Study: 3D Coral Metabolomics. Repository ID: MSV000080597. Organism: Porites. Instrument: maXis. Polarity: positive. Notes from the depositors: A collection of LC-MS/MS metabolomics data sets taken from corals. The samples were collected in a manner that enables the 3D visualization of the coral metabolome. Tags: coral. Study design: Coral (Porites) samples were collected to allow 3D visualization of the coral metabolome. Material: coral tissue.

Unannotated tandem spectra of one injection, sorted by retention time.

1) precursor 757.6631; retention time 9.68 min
104.0412 <0.136> 156.1013 <0.175> 159.1235 <0.127> 196.8583 <0.136> 245.2289 <0.131> 254.8176 <0.166> 267.1490 <0.149> 283.8254 <0.123> 330.7747 <0.131> 349.2690 <0.133> 350.2745 <0.144> 357.8743 <0.173> 361.0467 <0.129> 372.7401 <0.182> 385.1409 <0.127> 386.8867 <0.184> 387.7513 <0.123> 395.2122 <0.118> 410.2710 <0.136> 412.8964 <0.118> 430.6908 <0.293> 432.6895 <0.142> 434.6946 <0.118> 438.6786 <0.160> 446.6739 <0.129> 487.6940 <0.184> 488.6541 <0.545> 489.6837 <0.168> 490.6510 <1.000> 490.8885 <0.136> 516.0290 <0.136> 525.0405 <0.140> 543.6636 <0.208> 544.6069 <0.144> 546.6201 <0.289> 555.4953 <0.147>

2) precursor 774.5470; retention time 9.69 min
104.0067 <0.099> 125.0008 <0.090> 133.1000 <0.128> 152.0841 <0.109> 170.1897 <0.117> 183.1070 <0.125> 219.0943 <0.097> 224.0118 <0.087> 233.0219 <0.100> 242.8501 <0.128> 254.8196 <0.207> 256.8182 <0.153> 316.7705 <0.135> 370.9874 <0.102> 372.7396 <0.261> 377.2198 <0.112> 414.8373 <0.087> 418.7373 <0.094> 419.7508 <0.087> 428.6959 <0.117> 432.6927 <0.115> 454.7595 <0.089> 455.2509 <0.113> 459.7257 <0.099> 491.0205 <0.128> 494.3164 <0.107> 508.6074 <0.087> 512.3822 <0.092> 542.8989 <0.087> 544.6279 <0.099> 548.6232 <0.128> 577.3081 <0.092> 604.7800 <0.092> 664.5297 <0.095> 703.6882 <0.089> 774.5478 <1.000>

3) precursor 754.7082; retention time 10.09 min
87.9223 <0.169> 173.0939 <0.141> 196.8624 <0.246> 254.8251 <0.167> 256.8137 <0.275> 256.8383 <0.157> 260.8178 <0.181> 316.7776 <0.136> 330.7573 <0.143> 331.2817 <0.185> 349.2697 <0.150> 355.2241 <0.169> 358.7658 <0.141> 365.2218 <0.134> 370.7412 <0.359> 372.7354 <0.333> 374.7349 <0.331> 389.7509 <0.136> 428.7057 <0.162> 428.8005 <0.174> 430.6986 <0.840> 432.6921 <1.000> 434.6924 <0.735> 436.6885 <0.258> 446.7798 <0.139> 466.4163 <0.143> 485.7024 <0.239> 486.6600 <0.171> 487.0565 <0.150> 487.6896 <0.223> 488.6551 <0.610> 490.6517 <0.944> 492.6508 <0.230> 541.6533 <0.162> 546.6133 <0.162> 574.4426 <0.134>

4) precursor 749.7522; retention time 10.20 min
80.9435 <0.178> 171.1119 <0.157> 227.1531 <0.141> 254.8298 <0.159> 256.8145 <0.178> 258.8211 <0.194> 279.0538 <0.144> 293.9786 <0.132> 312.7785 <0.223> 314.7850 <0.214> 316.7722 <0.200> 330.1646 <0.134> 342.7655 <0.139> 368.8242 <0.134> 370.7413 <0.349> 372.7375 <0.747> 374.7361 <0.847> 375.9877 <0.150> 376.7283 <0.387> 378.7225 <0.180> 425.7406 <0.301> 427.7410 <0.419> 428.7014 <0.551> 429.7323 <0.467> 430.6981 <1.000> 431.7335 <0.214> 432.6928 <0.631> 434.6906 <0.349> 480.7376 <0.433> 481.7064 <0.157> 482.7376 <0.207> 483.7006 <0.276> 485.7024 <0.221> 486.6617 <0.241> 486.7362 <0.134> 574.4662 <0.182>

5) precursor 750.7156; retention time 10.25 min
64.9668 <0.125> 152.0107 <0.116> 214.7527 <0.114> 256.8190 <0.125> 292.0898 <0.107> 314.7798 <0.154> 348.9462 <0.105> 356.7651 <0.121> 368.8027 <0.114> 369.7758 <0.227> 371.7786 <0.282> 372.7361 <0.230> 373.7723 <0.104> 374.7327 <0.634> 374.8033 <0.107> 376.7332 <0.341> 378.8396 <0.132> 425.7424 <0.284> 426.7816 <0.125> 427.7374 <0.245> 428.7006 <0.132> 429.7344 <0.284> 430.6964 <0.700> 431.7363 <0.198> 432.6929 <1.000> 444.2618 <0.120> 451.3117 <0.105> 482.7423 <0.195> 483.6993 <0.152> 484.7391 <0.127> 485.7007 <0.220> 487.6927 <0.154> 488.6566 <0.402> 502.6830 <0.116> 536.6993 <0.107> 540.6832 <0.127>

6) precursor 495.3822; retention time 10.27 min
82.9434 <0.712> 86.0921 <0.863> 107.0844 <0.675> 110.0650 <0.613> 114.0674 <0.613> 138.9094 <0.550> 151.0417 <0.712> 162.0507 <0.688> 181.0365 <0.625> 192.1080 <0.587> 196.8654 <0.600> 198.8531 <0.438> 237.2391 <0.638> 251.0407 <0.712> 253.0383 <0.712> 256.8231 <0.712> 257.2486 <0.475> 258.8133 <0.550> 261.0342 <0.575> 269.1349 <0.513> 272.1566 <1.000> 308.1743 <0.850> 323.1407 <0.750> 351.9866 <0.650> 369.1523 <0.550> 375.1229 <0.488> 377.1932 <0.550> 377.2250 <0.763> 378.3214 <0.763> 404.8178 <0.550> 421.1616 <0.488> 441.3004 <0.438> 457.2305 <0.488> 461.4226 <0.625> 462.4352 <0.425> 488.5663 <0.763>

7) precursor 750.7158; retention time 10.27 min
153.0468 <0.157> 190.0252 <0.148> 222.8859 <0.167> 223.8931 <0.167> 254.0354 <0.169> 254.8281 <0.279> 256.8211 <0.268> 266.0976 <0.150> 307.9335 <0.148> 320.9824 <0.174> 353.2296 <0.183> 365.1416 <0.171> 367.7863 <0.190> 369.7862 <0.148> 370.7444 <0.284> 371.7827 <0.185> 372.7369 <0.871> 373.7727 <0.167> 374.7326 <0.275> 376.7354 <0.432> 378.7248 <0.296> 425.7398 <0.235> 427.7416 <0.432> 428.3226 <0.188> 428.6981 <0.983> 429.7382 <0.432> 430.6977 <1.000> 432.6955 <0.765> 434.6913 <0.488> 478.7457 <0.181> 480.7434 <0.183> 481.7052 <0.150> 482.7461 <0.181> 483.6982 <0.200> 486.6520 <0.305> 488.6669 <0.289>

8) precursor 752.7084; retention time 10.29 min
124.0867 <0.087> 124.1354 <0.087> 196.8682 <0.107> 256.8188 <0.264> 258.8150 <0.135> 314.7761 <0.104> 316.7646 <0.093> 316.7736 <0.087> 329.9361 <0.089> 362.1727 <0.084> 370.7364 <0.134> 372.7415 <0.214> 374.7363 <0.340> 376.7282 <0.168> 380.7187 <0.158> 427.7323 <0.177> 428.6998 <0.413> 428.7621 <0.089> 429.7406 <0.126> 430.6931 <0.831> 432.6931 <1.000> 434.6921 <0.304> 436.6883 <0.134> 447.4131 <0.099> 482.7364 <0.099> 483.6946 <0.207> 485.6978 <0.371> 486.6613 <0.300> 487.6977 <0.262> 488.6555 <0.318> 490.6574 <0.228> 492.3336 <0.093> 517.3207 <0.090> 528.0505 <0.085> 540.6915 <0.165> 543.7001 <0.098>

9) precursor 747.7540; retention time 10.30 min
84.0750 <0.166> 180.8998 <0.137> 196.8680 <0.139> 208.8910 <0.156> 254.8206 <0.288> 256.8207 <0.170> 258.1991 <0.134> 283.0788 <0.163> 311.1399 <0.146> 316.7796 <0.218> 369.7834 <0.307> 370.7375 <0.468> 371.7740 <0.213> 371.8185 <0.182> 372.7386 <0.856> 374.7369 <0.660> 376.7290 <0.269> 413.7042 <0.163> 419.8238 <0.187> 423.7370 <0.170> 425.7400 <0.549> 427.7390 <0.638> 428.6981 <0.842> 429.7301 <0.161> 430.6960 <1.000> 432.7000 <0.247> 460.2269 <0.146> 477.7729 <0.266> 478.7370 <0.242> 479.7850 <0.146> 480.7381 <0.365> 487.7045 <0.201> 532.4172 <0.132> 536.6838 <0.146> 538.6970 <0.206> 703.5189 <0.132>

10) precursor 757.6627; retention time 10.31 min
175.1395 <0.138> 176.0614 <0.138> 202.7825 <0.138> 256.8172 <0.269> 258.8297 <0.155> 260.2413 <0.151> 306.2438 <0.146> 312.7940 <0.138> 323.8304 <0.140> 372.7393 <0.238> 374.7347 <0.269> 376.7372 <0.197> 378.7993 <0.212> 383.7573 <0.175> 388.7031 <0.144> 428.6996 <0.168> 430.6969 <0.421> 432.6935 <0.856> 434.6904 <0.618> 436.6881 <0.144> 438.6857 <0.144> 440.1066 <0.159> 450.7036 <0.146> 485.6981 <0.238> 486.6564 <0.284> 487.6873 <0.188> 488.6550 <0.967> 489.6903 <0.229> 489.7706 <0.166> 490.6534 <1.000> 492.6504 <0.363> 544.6099 <0.432> 546.6134 <0.504> 548.6174 <0.384> 550.5963 <0.190> 561.5745 <0.194>

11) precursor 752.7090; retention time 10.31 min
109.8878 <0.096> 137.0367 <0.096> 149.1348 <0.127> 184.0228 <0.103> 195.0755 <0.129> 198.8626 <0.179> 244.9395 <0.127> 249.2108 <0.096> 250.1594 <0.126> 254.8219 <0.204> 256.8208 <0.242> 309.1274 <0.111> 316.7901 <0.113> 366.3616 <0.099> 369.7863 <0.136> 370.7448 <0.162> 372.7379 <0.205> 374.7322 <0.229> 375.8519 <0.109> 376.7287 <0.275> 378.7295 <0.106> 381.7545 <0.106> 427.7491 <0.103> 428.6962 <0.184> 430.6969 <1.000> 431.7396 <0.109> 432.6933 <0.838> 434.6945 <0.417> 483.7000 <0.122> 485.6956 <0.288> 486.6585 <0.311> 487.6949 <0.106> 488.3902 <0.113> 488.6558 <0.560> 490.6560 <0.320> 538.6971 <0.126>

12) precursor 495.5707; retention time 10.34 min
110.9511 <0.311> 134.0928 <0.238> 147.0160 <0.243> 166.0583 <0.150> 191.0598 <0.189> 196.1295 <0.204> 211.0548 <0.243> 233.0206 <0.330> 235.9855 <0.160> 267.1526 <0.282> 283.2635 <0.218> 286.2489 <0.311> 309.1104 <0.282> 317.3142 <0.267> 321.1429 <0.369> 329.1503 <0.238> 351.9383 <0.214> 353.2672 <0.189> 363.2223 <0.223> 365.1722 <0.233> 371.1719 <0.301> 381.2037 <0.296> 388.0925 <0.218> 396.4111 <0.194> 400.8085 <0.175> 402.1268 <0.189> 424.2597 <0.150> 427.9897 <0.218> 437.1929 <0.199> 473.0974 <0.267> 479.4615 <0.160> 482.3342 <0.199> 487.9604 <0.180> 493.2086 <0.194> 493.5619 <0.223> 495.5644 <1.000>
